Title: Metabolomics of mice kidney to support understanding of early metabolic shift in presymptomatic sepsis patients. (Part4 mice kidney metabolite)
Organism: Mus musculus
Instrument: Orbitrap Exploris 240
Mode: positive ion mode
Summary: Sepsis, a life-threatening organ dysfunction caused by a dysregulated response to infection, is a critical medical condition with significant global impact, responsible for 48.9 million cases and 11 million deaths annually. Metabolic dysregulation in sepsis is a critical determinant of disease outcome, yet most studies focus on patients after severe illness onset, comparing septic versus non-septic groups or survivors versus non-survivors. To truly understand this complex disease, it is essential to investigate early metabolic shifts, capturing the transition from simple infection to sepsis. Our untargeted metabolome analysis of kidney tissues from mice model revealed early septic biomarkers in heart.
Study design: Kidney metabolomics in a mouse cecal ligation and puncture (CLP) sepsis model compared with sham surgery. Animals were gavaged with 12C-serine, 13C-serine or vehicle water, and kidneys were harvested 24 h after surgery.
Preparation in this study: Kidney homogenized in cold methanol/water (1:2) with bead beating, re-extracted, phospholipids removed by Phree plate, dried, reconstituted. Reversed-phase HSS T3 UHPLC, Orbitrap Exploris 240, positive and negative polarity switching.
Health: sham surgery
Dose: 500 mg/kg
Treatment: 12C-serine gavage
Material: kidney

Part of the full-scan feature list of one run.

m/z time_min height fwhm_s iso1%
117.959 0.17 1.2e6 4 -
173.029 0.21 2.2e5 25 -
117.959 0.23 1.9e6 3 -
150.969 0.25 1.2e6 14 2
79.956 0.25 5.1e5 16 -
104.963 0.25 4.2e5 13 -
264.873 0.25 4.1e5 13 6
81.954 0.25 2.3e5 15 -
96.982 0.25 2.3e5 18 -
88.968 0.25 1.9e5 11 -
89.964 0.26 6.2e5 15 -
191.972 0.26 4.2e5 44 -
263.889 0.26 3.3e5 14 -
159.013 0.28 7.2e5 33 3
431.819 0.34 3.6e5 39 18
89.964 0.52 6.1e5 7 -
117.959 0.53 1.5e6 8 -
462.825 0.53 2.3e5 43 -
117.959 0.70 1.5e6 7 -
117.959 0.79 1.5e6 4 -
117.959 0.83 1.4e6 16 -
69.045 0.84 4.4e5 23 -
89.964 0.85 7.1e5 12 -
135.969 0.85 4.0e5 51 3
176.972 0.85 1.8e5 51 -
172.992 0.90 1.9e5 48 -
305.148 0.91 1.6e6 3 10
265.145 0.91 1.2e6 3 11
303.148 0.91 1.1e6 3 15
204.220 0.91 7.3e5 3 11
449.078 0.91 3.6e5 3 13
73.969 0.91 3.3e5 45 -
259.143 0.91 2.3e5 3 -
256.134 0.91 2.1e5 3 -
293.119 0.92 1.1e6 3 13
297.115 0.92 2.0e5 4 -
84.044 0.94 4.0e5 6 6
75.092 0.96 2.2e5 4 -
208.087 0.96 2.1e5 3 -
248.090 0.97 2.0e5 3 -
72.081 1.00 1.3e6 5 -
86.993 1.01 1.7e6 4 13
101.008 1.01 1.5e6 3 2
218.984 1.01 1.2e6 3 25
105.003 1.01 1.1e6 4 1
216.951 1.01 1.0e6 3 12
132.998 1.01 9.9e5 4 2
130.965 1.01 6.9e5 4 -
234.961 1.01 5.9e5 3 15
232.999 1.01 4.6e5 3 26
68.982 1.01 4.4e5 4 9
102.970 1.01 4.2e5 4 -
148.976 1.01 4.1e5 4 -
120.020 1.01 3.7e5 4 11
116.986 1.01 3.2e5 3 -
147.014 1.01 3.1e5 3 -
232.923 1.01 3.1e5 4 15
151.009 1.01 3.1e5 4 12
86.009 1.01 2.6e5 4 -
248.900 1.01 2.5e5 4 -
137.029 1.01 2.1e5 4 -
102.009 1.01 2.1e5 3 -
249.950 1.01 2.0e5 4 18
200.973 1.01 1.9e5 4 -
89.107 1.03 7.4e5 3 -
89.964 1.04 5.0e5 4 -
69.045 1.05 3.8e5 4 -
627.201 1.05 2.8e5 3 -
133.097 1.06 8.7e5 3 -
116.071 1.06 8.4e5 3 -
155.079 1.06 4.8e5 4 -
163.108 1.06 3.3e5 3 -
115.087 1.06 3.2e5 3 -
185.090 1.06 2.6e5 4 -
298.187 1.07 8.5e5 3 -
84.081 1.07 5.0e5 5 -
171.053 1.07 2.4e5 3 -
212.852 1.08 1.8e6 2 -
124.923 1.08 1.6e6 3 -
158.922 1.08 1.1e6 3 -
185.069 1.08 9.9e5 3 -
120.966 1.08 8.4e5 3 -
300.863 1.08 8.3e5 2 -
198.876 1.08 8.0e5 2 -
278.881 1.08 7.6e5 3 -
262.907 1.08 5.8e5 3 -
316.837 1.08 5.7e5 2 -
182.902 1.08 5.5e5 2 -
294.855 1.08 3.5e5 3 -
320.868 1.08 3.3e5 3 -
156.042 1.08 2.4e5 3 -
398.840 1.08 2.3e5 2 -
311.035 1.08 1.9e5 3 -
174.896 1.09 9.1e5 3 -
84.911 1.09 3.2e5 3 -
96.922 1.11 1.6e6 3 -
263.013 1.11 1.2e6 3 -
221.025 1.11 1.1e6 2 -
98.919 1.11 4.6e5 3 -
284.995 1.11 3.4e5 3 -
